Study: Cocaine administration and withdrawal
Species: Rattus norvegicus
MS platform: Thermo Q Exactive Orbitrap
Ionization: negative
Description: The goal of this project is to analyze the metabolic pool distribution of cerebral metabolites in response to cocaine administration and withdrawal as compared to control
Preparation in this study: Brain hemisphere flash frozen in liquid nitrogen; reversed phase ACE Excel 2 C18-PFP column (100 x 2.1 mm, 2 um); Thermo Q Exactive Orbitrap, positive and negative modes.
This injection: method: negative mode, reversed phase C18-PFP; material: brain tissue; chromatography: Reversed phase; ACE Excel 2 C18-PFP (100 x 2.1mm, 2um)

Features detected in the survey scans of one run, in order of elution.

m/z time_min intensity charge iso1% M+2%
709.3 6.03 1.2e4 - - -
927.1 6.03 1.0e4 - - -
231.3 6.03 9.7e3 - - -
312.4 6.03 8.8e3 1 29 -
692.6 6.03 8.3e3 - - -
625.5 6.03 6.2e3 - - -
626.5 6.03 6.1e3 - - -
449.4 6.03 5.9e3 - - -
930.9 6.04 1.4e4 - - -
604.8 6.04 1.2e4 - - -
694.5 6.04 8.2e3 - - -
796.9 6.04 8.0e3 - - -
778.4 6.04 7.5e3 - - -
474.4 6.04 7.1e3 - - -
679.7 6.04 6.1e3 - - -
363.6 6.04 6.0e3 - - -
792.5 6.04 5.7e3 - - -
762.5 6.04 3.4e4 1 59 -
282.4 6.04 2.2e4 - - -
794.9 6.04 1.9e4 - - -
739.5 6.04 1.1e4 - - -
364.5 6.04 9.7e3 - - -
554.5 6.04 9.4e3 - - -
824.6 6.04 8.9e3 - - -
169.1 6.04 7.0e3 - - -
880.3 6.04 7.0e3 - - -
807.8 6.04 6.3e3 - - -
592.7 6.04 6.2e3 - - -
743.9 6.05 2.8e4 - - -
741.7 6.05 2.7e4 - - -
915.2 6.05 1.9e4 - - -
838.4 6.05 1.9e4 - - -
839.4 6.05 1.6e4 - - -
853.7 6.05 1.2e4 1 85 -
825.6 6.05 1.2e4 - - -
882.3 6.05 8.8e3 - - -
360.4 6.05 8.5e3 - - -
667.3 6.05 8.4e3 - - -
966.7 6.05 7.8e3 - - -
657.5 6.05 7.6e3 - - -
640.4 6.05 6.2e3 - - -
105.0 6.05 6.0e3 - - -
325.4 6.06 2.8e4 1 22 29
796.0 6.06 1.6e4 - - -
638.9 6.06 1.1e4 - - -
665.2 6.06 1.0e4 - - -
630.1 6.06 9.3e3 - - -
534.8 6.06 8.2e3 1 49 -
992.8 6.06 6.7e3 - - -
375.3 6.06 6.3e3 - - -
448.5 6.06 5.8e3 - - -
173.0 6.07 2.0e4 - - -
953.8 6.07 1.7e4 - - -
808.7 6.07 1.0e4 - - -
787.2 6.07 7.2e3 - - -
928.5 6.07 1.7e4 - - -
835.7 6.07 1.6e4 - - -
914.4 6.07 1.5e4 - - -
825.2 6.07 1.4e4 - - -
621.7 6.07 1.3e4 - - -
869.4 6.07 1.2e4 - - -
691.7 6.07 1.2e4 - - -
85.0 6.07 9.8e3 - - -
798.5 6.07 9.4e3 - - -
583.8 6.07 9.1e3 - - -
595.3 6.07 8.7e3 - - -
867.8 6.07 8.1e3 - - -
865.5 6.07 7.9e3 - - -
720.5 6.07 7.1e3 - - -
925.1 6.07 6.9e3 - - -
711.3 6.07 6.8e3 - - -
818.6 6.07 6.6e3 - - -
846.3 6.08 2.5e4 - - -
790.5 6.08 1.6e4 - - -
657.7 6.08 1.4e4 - - -
870.2 6.08 1.4e4 - - -
879.4 6.08 1.3e4 - - -
991.7 6.08 1.1e4 - - -
685.9 6.08 1.1e4 - - -
293.2 6.08 1.0e4 - - -
730.9 6.08 9.2e3 - - -
845.0 6.08 9.1e3 - - -
994.6 6.08 9.1e3 1 88 -
675.8 6.08 8.7e3 - - -
962.3 6.08 8.7e3 - - -
840.0 6.08 7.9e3 - - -
770.8 6.08 6.1e3 - - -
434.4 6.08 5.9e3 - - -
562.6 6.08 5.8e3 - - -
826.6 6.09 3.3e4 - - -
329.4 6.09 3.0e4 - - -
883.2 6.09 1.2e4 - - -
905.5 6.09 1.2e4 - - -
674.7 6.09 1.1e4 - - -
343.4 6.09 9.4e3 - - -
298.4 6.09 8.9e3 - - -
250.4 6.09 8.9e3 - - -
714.5 6.09 8.8e3 - - -
750.6 6.09 8.5e3 - - -
981.8 6.09 7.7e3 - - -
975.9 6.09 6.9e3 - - -
970.5 6.09 6.5e3 - - -
710.4 6.10 1.6e4 - - -
894.3 6.10 1.4e4 - - -
921.2 6.10 1.1e4 - - -
805.9 6.10 1.1e4 - - -
713.5 6.10 1.0e4 - - -
527.4 6.10 1.0e4 - - -
735.5 6.10 8.7e3 - - -
229.1 6.10 7.9e3 - - -
722.6 6.10 6.4e3 - - -
439.3 6.10 6.0e3 - - -
846.8 6.11 3.2e4 - - -
658.8 6.11 2.5e4 - - -
979.6 6.11 2.3e4 - - -
917.3 6.11 2.0e4 - - -
871.9 6.11 1.2e4 - - -
948.2 6.11 8.9e3 - - -
984.2 6.11 8.4e3 - - -
460.5 6.11 6.0e3 - - -
872.7 6.11 3.4e4 - - -
956.9 6.11 2.5e4 - - -
895.2 6.11 2.2e4 - - -
824.1 6.11 2.1e4 - - -
267.3 6.11 1.9e4 1 31 -
885.4 6.11 1.8e4 - - -
971.6 6.11 1.2e4 - - -
802.3 6.11 1.0e4 - - -
534.6 6.11 9.2e3 - - -
986.2 6.11 8.7e3 - - -
625.3 6.11 8.6e3 - - -
296.4 6.11 8.1e3 - - -
751.5 6.11 6.3e3 - - -
172.3 6.11 5.7e3 - - -
891.2 6.12 2.6e4 - - -
827.7 6.12 1.8e4 - - -
352.5 6.12 1.4e4 - - -
927.5 6.12 1.2e4 - - -
838.9 6.12 1.1e4 - - -
730.6 6.12 1.1e4 - - -
801.2 6.12 1.1e4 - - -
933.6 6.12 9.5e3 - - -
804.6 6.12 9.1e3 - - -
881.2 6.12 7.6e3 - - -
819.4 6.12 6.5e3 - - -
976.8 6.12 6.4e3 - - -
440.3 6.12 5.8e3 - - -
886.4 6.13 3.1e4 - - -
915.8 6.13 2.3e4 - - -
990.1 6.13 1.7e4 - - -
801.6 6.13 1.2e4 - - -
973.9 6.13 1.2e4 - - -
961.7 6.13 1.2e4 - - -
909.2 6.13 1.0e4 - - -
941.2 6.13 1.0e4 - - -
951.5 6.13 8.7e3 - - -
839.5 6.13 8.7e3 - - -
793.5 6.13 8.5e3 - - -
676.8 6.13 6.7e3 - - -
228.3 6.13 6.1e3 - - -
979.2 6.13 3.6e4 1 75 -
980.5 6.13 2.2e4 - - -
809.2 6.13 1.8e4 - - -
816.2 6.13 1.6e4 1 66 -
964.6 6.13 1.6e4 - - -
726.2 6.13 9.5e3 - - -
986.8 6.13 7.9e3 - - -
797.8 6.13 6.9e3 - - -
963.2 6.13 6.8e3 - - -
784.2 6.13 6.3e3 - - -
808.2 6.13 6.2e3 - - -
598.3 6.13 5.7e3 - - -
946.0 6.14 1.2e4 - - -
989.6 6.14 1.2e4 - - -
920.2 6.14 1.0e4 - - -
689.8 6.14 1.0e4 - - -
788.5 6.14 8.6e3 - - -
932.7 6.14 8.5e3 - - -
677.3 6.14 7.8e3 - - -
841.5 6.14 6.6e3 - - -
746.0 6.14 6.0e3 - - -
926.9 6.15 3.5e4 1 46 -
894.8 6.15 3.4e4 - - -
936.2 6.15 3.0e4 - - -
915.3 6.15 2.0e4 - - -
351.4 6.15 1.7e4 - - -
858.6 6.15 1.7e4 - - -
892.6 6.15 1.4e4 1 55 -
284.3 6.15 1.4e4 - - -
667.7 6.15 1.1e4 - - -
923.7 6.15 1.0e4 - - -
813.5 6.15 1.0e4 - - -
988.9 6.15 9.6e3 - - -
794.4 6.15 8.4e3 - - -
805.4 6.15 7.9e3 - - -
329.2 6.15 7.7e3 - - -
395.2 6.15 7.7e3 - - -
398.5 6.15 7.4e3 - - -
716.6 6.16 2.4e4 - - -
900.3 6.16 2.2e4 - - -
930.2 6.16 1.2e4 - - -
971.0 6.16 1.0e4 1 94 -
679.2 6.16 9.9e3 - - -
974.4 6.16 9.6e3 - - -
282.3 6.16 9.1e3 - - -
465.5 6.16 8.3e3 - - -
574.6 6.16 6.7e3 - - -
535.7 6.16 5.9e3 - - -
406.6 6.16 5.9e3 - - -
936.6 6.17 2.5e4 1 46 -
899.1 6.17 2.0e4 - - -
912.3 6.17 1.6e4 - - -
940.9 6.17 1.1e4 - - -
983.7 6.17 7.0e3 - - -
308.4 6.17 6.8e3 - - -
684.7 6.17 6.7e3 - - -
969.8 6.17 6.4e3 - - -
583.4 6.17 6.0e3 - - -
896.1 6.17 2.8e4 - - -
831.0 6.17 2.2e4 - - -
910.3 6.17 1.9e4 1 75 -
393.6 6.17 1.8e4 - - -
894.0 6.17 1.8e4 - - -
809.6 6.17 1.7e4 - - -
392.9 6.17 1.7e4 - - -
423.4 6.17 1.0e4 - - -
711.6 6.17 9.9e3 - - -
993.5 6.17 9.7e3 - - -
963.8 6.17 9.4e3 - - -
706.0 6.17 9.4e3 - - -
732.7 6.17 9.1e3 - - -
908.6 6.17 8.5e3 - - -
781.7 6.17 6.7e3 - - -
593.2 6.17 6.3e3 - - -
992.2 6.17 6.3e3 - - -
391.5 6.17 5.9e3 - - -
324.4 6.17 5.7e3 - - -
800.3 6.18 1.4e4 - - -
821.5 6.18 1.0e4 - - -
940.1 6.18 7.9e3 - - -
377.3 6.18 7.7e3 - - -
637.4 6.18 7.6e3 - - -
987.7 6.18 7.4e3 - - -
617.4 6.18 7.0e3 - - -
285.3 6.18 6.9e3 - - -
715.6 6.18 6.9e3 - - -
305.4 6.19 3.7e4 1 27 -
958.2 6.19 2.3e4 - - -
892.0 6.19 2.0e4 - - -
378.8 6.19 1.7e4 - - -
422.8 6.19 1.5e4 - - -
931.3 6.19 1.4e4 - - -
909.6 6.19 1.1e4 - - -
584.6 6.19 1.1e4 - - -
523.4 6.19 9.8e3 - - -
906.5 6.19 9.8e3 - - -
968.3 6.19 9.0e3 1 82 -
817.9 6.19 7.5e3 - - -
991.7 6.19 6.5e3 - - -
958.9 6.20 3.0e4 1 87 -
828.7 6.20 2.6e4 1 74 -
916.2 6.20 2.5e4 - - -
791.7 6.20 1.7e4 1 77 -
533.6 6.20 1.4e4 - - -
869.2 6.20 1.4e4 - - -
731.5 6.20 1.3e4 - - -
729.7 6.20 1.3e4 - - -
667.4 6.20 1.1e4 - - -
907.7 6.20 9.7e3 - - -
786.5 6.20 8.8e3 - - -
616.6 6.20 7.5e3 - - -
369.4 6.20 7.0e3 - - -
785.7 6.20 6.2e3 - - -
772.6 6.20 5.9e3 - - -
687.6 6.20 2.7e4 1 59 -
738.5 6.20 2.3e4 - - -
649.7 6.20 1.9e4 - - -
673.7 6.20 1.5e4 - - -
951.2 6.20 1.4e4 - - -
992.9 6.20 1.1e4 - - -
945.0 6.20 1.0e4 - - -
702.6 6.20 9.3e3 - - -
705.5 6.20 8.1e3 - - -
322.4 6.20 7.9e3 - - -
948.5 6.20 6.5e3 - - -
813.9 6.20 6.0e3 - - -
757.6 6.20 5.7e3 - - -
885.9 6.21 1.9e4 - - -
981.3 6.21 1.9e4 - - -
965.7 6.21 1.5e4 1 88 -
810.1 6.21 1.5e4 - - -
913.0 6.21 1.2e4 - - -
990.9 6.21 1.1e4 - - -
923.3 6.21 1.0e4 - - -
856.5 6.21 8.4e3 - - -
692.8 6.21 8.0e3 - - -
814.4 6.21 7.9e3 1 67 -
934.6 6.21 7.8e3 - - -
666.9 6.21 7.5e3 - - -
949.8 6.21 6.9e3 - - -
678.7 6.21 6.4e3 1 66 -
976.9 6.21 6.2e3 - - -
666.0 6.21 5.9e3 - - -
894.6 6.22 2.3e4 - - -
822.3 6.22 2.0e4 1 51 -
441.4 6.22 1.8e4 1 36 -
800.1 6.22 1.6e4 - - -
978.0 6.22 1.5e4 - - -
924.1 6.22 1.2e4 - - -
808.9 6.22 1.0e4 - - -
425.4 6.22 1.0e4 - - -
962.1 6.22 9.4e3 - - -
856.0 6.22 7.7e3 - - -
686.6 6.22 7.3e3 - - -
397.1 6.22 6.7e3 - - -
804.1 6.22 6.5e3 - - -
896.5 6.23 3.7e4 - - -
536.6 6.23 2.8e4 1 45 -
956.0 6.23 1.9e4 - - -
837.4 6.23 1.9e4 - - -
942.1 6.23 1.5e4 - - -
966.1 6.23 1.4e4 - - -
835.8 6.23 1.3e4 - - -
870.4 6.23 1.2e4 - - -
993.9 6.23 1.2e4 - - -
786.0 6.23 1.0e4 - - -
392.5 6.23 9.4e3 - - -
805.8 6.23 9.3e3 - - -
858.4 6.23 8.5e3 - - -
426.3 6.23 7.6e3 - - -
803.6 6.23 7.4e3 - - -
820.6 6.23 7.1e3 - - -
744.4 6.23 6.3e3 - - -
671.6 6.23 6.1e3 - - -
872.5 6.23 3.1e4 - - -
903.3 6.23 3.0e4 - - -
980.9 6.23 2.4e4 1 95 -
789.5 6.23 1.8e4 - - -
673.4 6.23 1.7e4 1 61 -
957.8 6.23 1.6e4 - - -
985.8 6.23 1.5e4 1 80 -
952.2 6.23 1.4e4 - - -
672.5 6.23 1.3e4 - - -
953.5 6.23 1.3e4 - - -
869.9 6.23 1.3e4 - - -
912.1 6.23 1.0e4 - - -
770.6 6.23 9.1e3 - - -
749.8 6.23 8.4e3 - - -
853.8 6.23 7.1e3 1 79 -
752.7 6.23 5.7e3 - - -
698.6 6.24 1.9e4 1 25 -
354.7 6.24 1.8e4 - - -
399.1 6.24 1.5e4 - - -
938.3 6.24 1.3e4 1 62 -
967.9 6.24 1.2e4 - - -
251.1 6.24 1.1e4 - - -
909.3 6.24 1.1e4 - - -
657.7 6.24 1.0e4 - - -
946.9 6.24 9.4e3 - - -
794.8 6.24 8.9e3 - - -
908.2 6.24 8.9e3 - - -
865.4 6.24 8.6e3 - - -
855.5 6.24 7.8e3 - - -
899.4 6.25 1.7e4 - - -
398.7 6.25 1.7e4 - - -
929.3 6.25 1.4e4 - - -
951.6 6.25 1.0e4 - - -
927.0 6.25 9.7e3 - - -
851.2 6.25 9.6e3 - - -
400.0 6.25 7.5e3 - - -
844.5 6.25 6.9e3 - - -
949.2 6.25 6.5e3 1 67 -
974.9 6.26 1.6e4 1 53 -
931.9 6.26 1.2e4 - - -
354.9 6.26 1.1e4 - - -
987.5 6.26 1.1e4 - - -
954.3 6.26 1.1e4 - - -
921.8 6.26 1.1e4 - - -
962.6 6.26 1.0e4 1 61 -
967.1 6.26 9.5e3 - - -
779.3 6.26 8.5e3 - - -
372.7 6.26 8.4e3 - - -
522.6 6.26 7.3e3 - - -
999.4 6.26 7.3e3 - - -
941.3 6.26 7.1e3 - - -
991.4 6.26 6.4e3 - - -
712.4 6.26 5.9e3 - - -
348.4 6.27 1.2e4 - - -
166.9 6.27 1.1e4 1 17 -
242.8 6.27 7.8e3 - - -
416.3 6.27 6.6e3 - - -
484.6 6.27 3.0e4 - - -
356.7 6.27 3.0e4 1 9 -
440.6 6.27 2.6e4 - - -
272.8 6.27 1.9e4 - - -
145.0 6.27 1.9e4 - - -
370.7 6.27 1.8e4 - - -
185.0 6.27 1.4e4 1 14 -
612.9 6.27 1.1e4 - - -
286.8 6.27 1.1e4 - - -
